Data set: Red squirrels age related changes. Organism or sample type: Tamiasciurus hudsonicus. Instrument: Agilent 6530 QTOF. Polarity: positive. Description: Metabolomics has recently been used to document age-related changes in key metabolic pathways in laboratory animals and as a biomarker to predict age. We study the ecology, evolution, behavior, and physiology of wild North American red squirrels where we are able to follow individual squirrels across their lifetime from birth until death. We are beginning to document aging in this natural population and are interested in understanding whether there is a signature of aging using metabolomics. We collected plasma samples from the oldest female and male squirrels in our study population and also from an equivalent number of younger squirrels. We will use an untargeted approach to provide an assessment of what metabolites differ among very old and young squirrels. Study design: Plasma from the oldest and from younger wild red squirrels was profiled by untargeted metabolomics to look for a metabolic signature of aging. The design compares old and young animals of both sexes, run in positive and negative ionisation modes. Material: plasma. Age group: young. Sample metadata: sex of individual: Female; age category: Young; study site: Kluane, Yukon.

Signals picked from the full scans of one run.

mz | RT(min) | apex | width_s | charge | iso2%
188.071 | 3.69 | 9.7e5 | 7 | - | -
189.069 | 3.69 | 6.1e5 | 6 | 1 | 1
207.219 | 3.69 | 7.9e4 | 5 | - | -
409.188 | 3.69 | 6.3e4 | 6 | 1 | 101
413.178 | 3.69 | 1.8e4 | 6 | 1 | -
227.079 | 3.69 | 4.4e4 | 8 | 1 | -
215.097 | 3.84 | 2.7e4 | 5 | 1 | -
157.084 | 3.89 | 1.8e4 | 5 | 1 | -
196.097 | 3.92 | 3.1e4 | 6 | - | -
220.120 | 3.95 | 2.7e5 | 4 | 1 | 1
244.155 | 4.15 | 2.9e4 | 6 | 1 | -
147.057 | 4.49 | 2.7e4 | 5 | 1 | -
246.170 | 4.54 | 1.9e4 | 5 | - | -
114.092 | 4.59 | 2.5e5 | 5 | 1 | 1
136.074 | 4.59 | 1.7e5 | 6 | 1 | 1
227.176 | 4.59 | 5.0e4 | 4 | 1 | -
249.158 | 4.59 | 3.6e4 | 4 | 1 | 2
246.170 | 4.66 | 2.8e4 | 5 | 1 | -
261.145 | 4.71 | 1.9e4 | 6 | 1 | 3
202.048 | 4.92 | 4.1e4 | 6 | 1 | 2
180.066 | 4.93 | 4.3e4 | 6 | - | -
261.041 | 4.95 | 1.9e4 | 5 | 1 | -
125.986 | 5.28 | 3.0e4 | 162 | - | -
263.119 | 5.35 | 5.1e4 | 4 | - | -
261.124 | 5.35 | 2.3e4 | 4 | 1 | -
121.051 | 5.47 | 1.4e6 | 6 | 1 | -
139.062 | 5.47 | 1.3e6 | 6 | 1 | 1
194.084 | 5.77 | 1.8e5 | 6 | 1 | 1
216.066 | 5.77 | 1.3e5 | 5 | 1 | 1
76.042 | 5.77 | 4.6e4 | 5 | 1 | -
233.093 | 6.45 | 2.5e4 | 5 | 1 | -
197.115 | 6.79 | 8.9e4 | 4 | 1 | -
242.176 | 7.46 | 2.0e4 | 5 | 1 | -
147.058 | 7.81 | 1.8e4 | 5 | 1 | -
197.079 | 8.46 | 2.1e4 | 5 | 1 | -
176.071 | 8.59 | 2.1e4 | 5 | - | -
343.155 | 8.66 | 5.1e4 | 5 | 1 | 7
329.140 | 8.66 | 6.4e5 | 5 | 1 | 3
715.275 | 8.66 | 4.2e5 | 4 | 1 | 11
283.134 | 8.66 | 3.3e5 | 5 | 1 | -
311.129 | 8.66 | 2.9e5 | 5 | 1 | 3
369.132 | 8.66 | 2.1e5 | 5 | 1 | 3
285.149 | 8.66 | 1.7e5 | 5 | 1 | 3
364.177 | 8.66 | 1.0e5 | 5 | 1 | -
267.139 | 8.66 | 1.0e5 | 5 | 1 | 3
712.263 | 8.66 | 4.6e4 | 4 | 2 | -
239.144 | 8.66 | 3.9e4 | 6 | 1 | 3
265.124 | 8.66 | 2.4e4 | 5 | 1 | -
539.193 | 8.66 | 2.0e4 | 6 | 2 | -
366.127 | 8.67 | 1.9e4 | 7 | 2 | -
182.565 | 8.70 | 1.9e4 | 9 | 2 | -
371.147 | 9.07 | 3.3e4 | 4 | 1 | 4
285.149 | 9.07 | 2.0e4 | 5 | 1 | 4
331.155 | 9.08 | 6.9e4 | 5 | 1 | -
303.160 | 9.08 | 4.9e4 | 5 | 1 | 4
366.192 | 9.08 | 2.3e4 | 4 | 1 | -
185.115 | 10.25 | 3.1e4 | 5 | 1 | 2
229.141 | 10.39 | 2.1e4 | 6 | 1 | -
190.087 | 10.61 | 1.8e4 | 6 | 1 | -
211.095 | 10.97 | 9.4e4 | 5 | 1 | -
171.102 | 10.97 | 3.8e4 | 5 | 1 | 2
223.095 | 11.16 | 2.7e4 | 8 | - | -
217.048 | 11.32 | 2.1e4 | 5 | 1 | -
245.118 | 12.38 | 3.6e4 | 5 | 1 | -
267.100 | 12.38 | 2.0e4 | 5 | 1 | -
215.105 | 12.87 | 2.6e4 | 5 | 1 | 3
263.129 | 13.62 | 2.8e4 | 5 | 1 | -
285.111 | 13.62 | 2.0e4 | 5 | 1 | -
133.065 | 13.74 | 2.6e4 | 6 | 1 | -
230.049 | 13.74 | 2.3e4 | 6 | 1 | -
339.091 | 13.74 | 2.1e4 | 4 | 1 | -
246.022 | 13.74 | 1.9e4 | 6 | 1 | -
151.076 | 13.74 | 1.9e4 | 5 | 1 | -
363.218 | 14.05 | 1.0e5 | 5 | 1 | 6
385.199 | 14.05 | 4.1e4 | 6 | 1 | 6
211.131 | 14.11 | 3.6e4 | 19 | - | -
213.092 | 14.32 | 2.0e4 | 5 | 1 | -
213.146 | 14.83 | 2.1e4 | 7 | - | -
192.139 | 14.84 | 1.9e4 | 5 | 1 | -
158.154 | 15.44 | 2.8e4 | 5 | 1 | -
179.107 | 15.72 | 5.3e4 | 6 | 1 | 2
299.126 | 15.84 | 1.8e4 | 6 | 1 | -
277.142 | 15.94 | 2.6e4 | 5 | 1 | -
255.160 | 15.94 | 1.9e4 | 5 | 1 | -
228.196 | 16.32 | 2.3e4 | 6 | 1 | -
282.205 | 16.32 | 2.0e4 | 6 | 1 | 3
409.164 | 16.64 | 2.7e4 | 5 | 1 | 6
175.112 | 16.83 | 5.6e4 | 5 | 1 | 1
271.131 | 16.89 | 7.1e4 | 5 | 1 | -
231.139 | 16.89 | 4.1e4 | 5 | 1 | -
333.169 | 17.48 | 2.1e4 | 5 | 1 | -
195.102 | 17.54 | 2.8e5 | 5 | 1 | 1
167.070 | 17.54 | 3.7e4 | 5 | 1 | 2
141.959 | 17.90 | 4.2e4 | 572 | - | -
550.315 | 17.94 | 2.6e4 | 5 | 1 | -
550.315 | 18.09 | 2.6e4 | 5 | 1 | -
239.162 | 18.15 | 3.9e4 | 5 | 1 | -
337.106 | 18.33 | 4.5e4 | 4 | 1 | 4
239.162 | 18.35 | 2.5e4 | 5 | 1 | -
616.179 | 18.45 | 3.6e5 | 5 | 1 | 9
